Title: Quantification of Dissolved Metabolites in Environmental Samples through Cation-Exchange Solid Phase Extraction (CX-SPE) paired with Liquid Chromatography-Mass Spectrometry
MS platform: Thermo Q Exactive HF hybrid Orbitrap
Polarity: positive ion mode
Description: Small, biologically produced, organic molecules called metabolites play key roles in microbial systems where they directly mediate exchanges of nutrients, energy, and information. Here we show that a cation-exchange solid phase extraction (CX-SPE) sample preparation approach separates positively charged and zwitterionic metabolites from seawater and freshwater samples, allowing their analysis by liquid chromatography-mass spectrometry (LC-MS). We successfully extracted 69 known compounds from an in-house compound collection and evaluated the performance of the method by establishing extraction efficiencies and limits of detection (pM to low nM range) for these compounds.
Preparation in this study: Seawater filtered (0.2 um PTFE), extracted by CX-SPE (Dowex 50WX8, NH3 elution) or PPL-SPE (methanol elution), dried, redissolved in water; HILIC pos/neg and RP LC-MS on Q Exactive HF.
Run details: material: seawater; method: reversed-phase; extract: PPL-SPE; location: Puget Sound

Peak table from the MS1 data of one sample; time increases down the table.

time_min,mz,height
0.93,152.057,4.0e5
0.93,235.049,2.8e5
0.93,150.092,2.3e5
0.93,118.123,2.1e5
0.93,133.086,2.1e5
0.93,246.109,2.1e5
0.93,209.126,1.4e5
0.93,127.039,1.1e5
0.93,110.097,9.6e4
0.94,182.103,3.9e5
0.94,165.076,3.5e5
0.94,210.134,2.5e5
0.94,270.145,1.9e5
0.94,104.031,1.7e5
0.94,167.082,1.7e5
0.94,385.125,1.3e5
0.94,226.144,1.2e5
0.94,103.039,1.2e5
0.94,169.048,3.3e5
0.94,122.529,1.4e5
0.94,280.118,1.2e5
0.94,320.135,1.2e5
0.94,192.102,1.2e5
0.94,294.000,1.2e5
0.94,152.036,9.7e4
0.94,376.124,9.5e4
0.95,262.165,3.2e5
0.95,238.094,2.8e5
0.95,256.118,2.1e5
0.95,244.155,2.0e5
0.95,279.138,1.9e5
0.95,134.036,1.4e5
0.95,198.001,1.0e5
0.95,306.166,9.3e4
0.96,189.124,3.7e5
0.96,123.056,2.7e5
0.96,153.077,2.6e5
0.96,233.100,2.4e5
0.96,318.166,1.8e5
0.96,306.192,1.2e5
0.96,111.056,1.2e5
0.96,189.034,1.1e5
0.96,252.974,1.0e5
0.96,244.082,8.1e4
0.96,347.193,1.1e5
0.96,402.104,8.7e4
0.96,195.113,8.6e4
0.97,170.081,3.2e5
0.97,109.076,2.2e5
0.97,157.043,1.3e5
0.97,206.959,1.2e5
0.97,128.107,3.5e5
0.97,154.050,1.9e5
0.97,161.081,1.4e5
0.97,221.092,1.3e5
0.97,274.176,1.3e5
0.97,125.038,1.2e5
0.97,204.961,9.8e4
0.97,308.125,8.7e4
0.97,390.104,7.2e4
0.97,284.113,6.6e4
0.97,228.087,6.6e4
0.97,137.071,6.3e4
0.98,130.086,3.2e5
0.98,194.018,1.6e5
0.98,220.155,1.4e5
0.98,129.979,1.1e5
0.98,153.033,9.4e4
0.98,153.066,9.3e4
0.98,152.998,9.0e4
0.98,157.123,7.9e4
0.98,163.075,7.1e4
0.98,174.954,7.0e4
0.98,165.055,2.4e5
0.98,112.076,1.8e5
0.98,196.016,1.6e5
0.98,193.097,1.4e5
0.98,316.114,1.4e5
0.98,194.140,1.1e5
0.98,267.146,1.1e5
0.98,157.086,1.1e5
0.98,126.128,1.1e5
0.98,148.523,1.0e5
0.98,121.027,9.8e4
0.98,112.018,9.1e4
0.98,167.964,7.1e4
0.98,147.031,6.6e4
0.99,136.076,3.3e5
0.99,145.097,1.5e5
0.99,171.138,8.6e4
0.99,174.149,2.3e5
0.99,144.043,1.7e5
0.99,154.086,1.4e5
0.99,185.165,1.2e5
0.99,147.044,8.4e4
0.99,119.049,8.3e4
0.99,238.119,8.0e4
0.99,131.012,8.0e4
0.99,168.102,7.5e4
0.99,360.093,7.2e4
0.99,401.120,7.1e4
0.99,163.039,7.0e4
0.99,236.986,6.6e4
0.99,146.060,6.6e4
1.00,291.155,1.1e5
1.00,268.155,1.1e5
1.00,245.161,1.1e5
1.00,166.072,9.0e4
1.00,256.082,7.1e4
1.00,174.124,4.7e5
1.00,237.087,2.7e5
1.00,200.165,2.2e5
1.00,94.046,1.3e5
1.00,166.050,1.3e5
1.00,143.070,1.2e5
1.00,91.028,1.0e5
1.00,336.166,8.3e4
1.00,181.086,6.5e4
1.01,195.077,1.6e5
1.01,144.982,1.4e5
1.01,184.097,1.3e5
1.01,207.986,1.2e5
1.01,399.140,8.5e4
1.01,284.136,8.2e4
1.01,134.987,6.6e4
1.01,218.975,2.4e5
1.01,158.154,1.9e5
1.01,242.103,1.6e5
1.01,155.070,1.1e5
1.01,315.096,1.1e5
1.01,164.067,9.8e4
1.01,375.188,8.0e4
1.01,202.071,7.9e4
1.01,339.155,7.8e4
1.01,370.125,7.5e4
1.01,178.086,7.5e4
1.01,172.133,6.8e4
1.02,157.097,1.8e5
1.02,331.198,1.2e5
1.02,310.140,1.1e5
1.02,240.160,9.2e4
1.02,101.116,9.0e4
1.02,300.145,8.9e4
1.02,279.134,8.3e4
1.02,171.113,7.9e4
1.02,369.094,7.7e4
1.02,308.125,7.7e4
1.02,384.141,7.1e4
1.02,298.093,6.9e4
1.02,252.123,1.3e5
1.02,93.045,1.3e5
1.02,183.113,1.2e5
1.02,126.990,9.8e4
1.02,400.124,7.6e4
1.02,286.165,6.7e4
1.03,140.071,3.5e5
1.03,228.160,1.8e5
1.03,250.108,1.6e5
1.03,276.145,1.0e5
1.03,351.119,9.4e4
1.03,232.118,9.3e4
1.03,99.014,9.3e4
1.03,101.985,7.9e4
1.03,186.149,2.7e5
1.03,142.996,1.2e5
1.03,196.133,1.0e5
1.03,286.176,1.0e5
1.03,151.076,8.0e4
1.04,183.077,1.4e5
1.04,245.150,8.7e4
1.04,208.133,8.2e4
1.04,230.139,7.6e4
1.04,156.991,6.5e4
1.04,269.087,2.5e5
1.04,141.034,1.7e5
1.04,141.047,1.7e5
1.04,144.066,1.1e5
1.04,155.082,9.7e4
1.04,379.114,8.0e4
1.04,294.134,6.8e4
1.04,226.119,6.6e4
1.05,238.144,9.1e4
1.06,205.029,2.0e5
1.06,116.529,1.3e5
1.06,150.055,1.1e5
1.06,228.045,9.5e4
1.06,179.082,8.3e4
1.06,230.085,6.6e4
1.06,196.028,3.9e5
1.06,113.024,2.4e5
1.06,119.031,2.2e5
1.06,128.037,1.9e5
1.06,173.012,1.5e5
1.06,175.050,1.3e5
1.06,177.034,1.3e5
1.06,110.522,1.2e5
1.06,334.114,1.0e5
1.07,264.108,1.3e5
1.07,153.066,1.2e5
1.07,209.129,8.6e4
1.07,332.098,8.0e4
1.07,177.112,3.0e5
1.07,251.103,1.3e5
1.07,397.125,1.2e5
1.07,280.130,1.1e5
1.07,416.119,1.1e5
1.07,332.134,1.0e5
1.07,146.154,9.4e4
1.07,226.108,9.1e4
1.07,332.182,8.9e4
1.07,253.082,8.8e4
1.07,389.204,8.6e4
1.07,372.093,8.5e4
1.07,109.023,7.9e4
1.07,316.140,7.2e4
1.08,133.086,4.0e5
1.08,279.076,2.4e5
1.08,144.052,2.2e5
1.08,95.061,2.0e5
1.08,339.119,1.9e5
1.08,172.097,1.8e5
1.08,272.027,1.6e5
1.08,115.039,1.3e5
1.08,234.077,1.2e5
1.08,356.098,1.2e5
1.08,203.013,1.2e5
1.08,413.120,1.1e5
1.08,386.109,1.1e5
1.08,189.007,9.0e4
1.08,425.120,8.5e4
1.08,361.209,8.0e4
1.08,384.130,7.6e4
1.08,102.055,6.7e4
1.08,228.060,4.9e5
1.08,191.076,4.4e5
1.08,113.065,3.8e5
1.08,179.567,3.5e5
1.08,126.042,3.2e5
1.08,237.060,2.9e5
1.08,132.073,2.8e5
1.08,114.049,2.8e5
1.08,121.065,2.7e5
1.08,212.023,2.5e5
1.08,321.123,2.0e5
1.08,369.130,1.7e5
1.08,170.562,1.7e5
1.08,298.129,1.6e5
1.08,135.548,1.5e5
1.08,147.057,1.4e5
1.08,260.077,1.2e5
1.08,246.070,1.2e5
1.08,330.119,1.1e5
1.08,316.103,1.1e5
1.08,127.029,1.1e5
1.08,138.566,1.1e5
1.08,295.093,1.1e5
1.08,404.119,1.0e5
1.08,314.087,9.9e4
1.08,328.139,9.8e4
1.08,242.139,9.2e4
1.08,167.070,9.2e4
1.08,129.066,9.0e4
1.08,314.124,8.9e4
1.08,400.125,8.8e4
1.08,152.995,8.7e4
1.08,308.113,8.2e4
1.08,392.119,8.2e4
1.08,356.135,8.1e4
1.08,368.146,8.0e4
1.08,286.092,7.9e4
1.08,210.076,7.9e4
1.08,352.151,7.8e4
1.08,404.156,7.4e4
1.08,227.995,7.1e4
1.09,233.039,3.0e5
1.09,163.097,1.9e5
1.09,215.028,1.9e5
1.09,114.534,1.8e5
1.09,247.045,1.7e5
1.09,153.055,1.6e5
1.09,142.044,1.5e5
1.09,358.114,1.4e5
1.09,205.044,1.4e5
1.09,199.181,1.3e5
1.09,300.108,1.2e5
1.09,152.128,1.2e5
1.09,342.119,1.2e5
1.09,124.112,1.2e5
1.09,390.140,1.1e5
1.09,127.051,1.1e5
1.09,312.108,1.1e5
1.09,383.145,9.9e4
1.09,337.103,9.8e4
1.09,418.135,9.7e4
1.09,296.150,9.4e4
1.09,281.150,9.0e4
1.09,362.145,9.0e4
1.09,371.145,8.3e4
1.09,356.146,7.5e4
1.09,282.098,6.5e4
1.09,219.134,3.6e5
1.09,212.114,2.5e5
1.09,152.107,2.0e5
1.09,191.092,1.8e5
1.09,284.113,1.7e5
1.09,367.114,1.7e5
1.09,142.086,1.5e5
1.09,328.103,1.3e5
1.09,272.171,1.3e5
1.09,381.130,1.2e5
1.09,370.114,1.2e5
1.09,318.203,1.1e5
1.09,348.129,1.1e5
1.09,344.098,1.1e5
1.09,300.202,1.1e5
1.09,362.109,1.0e5
1.09,290.124,9.1e4
1.09,270.098,8.9e4
1.09,329.087,8.4e4
1.09,304.103,7.8e4
1.09,320.134,7.4e4
1.10,111.044,3.9e5
1.10,146.081,2.9e5
1.10,290.171,1.7e5
1.10,181.061,1.2e5
1.10,162.076,1.2e5
1.10,277.126,9.4e4
1.10,193.097,9.0e4
1.10,145.050,2.3e5
1.10,159.065,1.8e5
1.10,133.029,9.3e4
1.11,284.099,2.6e5
1.11,246.145,2.3e5
1.11,152.057,2.0e5
1.11,297.145,1.2e5
1.11,372.130,1.1e5
1.11,318.119,9.6e4
1.11,198.113,6.8e4
1.11,245.063,2.7e5
1.11,253.119,2.6e5
1.11,240.108,1.7e5
1.11,213.078,8.4e4
1.11,252.974,8.1e4
1.11,146.060,7.8e4
1.11,165.055,7.4e4
1.11,114.055,7.4e4
1.12,230.139,3.1e5
1.12,170.154,2.8e5
1.12,189.124,2.3e5
1.12,144.048,1.8e5
1.12,109.092,1.1e5
1.12,273.145,9.2e4
1.12,139.039,7.6e4
1.12,169.050,7.6e4
1.12,413.120,7.5e4
1.12,250.094,6.4e4
1.12,127.125,4.4e5
1.12,173.130,4.1e5
1.12,276.108,2.1e5
1.12,164.107,1.7e5
1.12,288.192,1.4e5
1.12,168.565,1.3e5
1.12,212.092,9.7e4
1.12,268.139,9.6e4
1.12,194.081,8.4e4
1.12,286.165,8.1e4
1.12,321.166,8.0e4
1.12,262.129,7.0e4
1.13,181.097,2.8e5
1.13,131.049,9.6e4
1.13,348.177,9.2e4
1.13,169.122,6.5e4
1.13,149.060,1.6e5
1.13,274.176,1.6e5
1.13,157.097,9.6e4
1.13,256.118,8.3e4
1.13,316.187,8.2e4
1.13,320.075,7.2e4
1.13,183.102,6.5e4
1.14,183.063,1.7e5
1.14,206.139,1.6e5
1.14,262.165,9.0e4
1.14,98.097,8.1e4
1.14,252.160,8.0e4
1.14,159.055,7.9e4
1.14,316.053,7.7e4
1.14,340.151,6.5e4
1.14,125.060,2.9e5
1.14,96.045,2.2e5
1.14,289.086,1.8e5
1.14,157.050,1.5e5
1.14,144.102,1.3e5
1.14,197.042,1.3e5
1.14,318.166,1.2e5
1.14,199.097,1.1e5
1.14,279.098,9.8e4
1.14,367.151,8.4e4
1.14,240.087,8.4e4
1.14,252.123,7.3e4
1.15,226.053,2.0e5
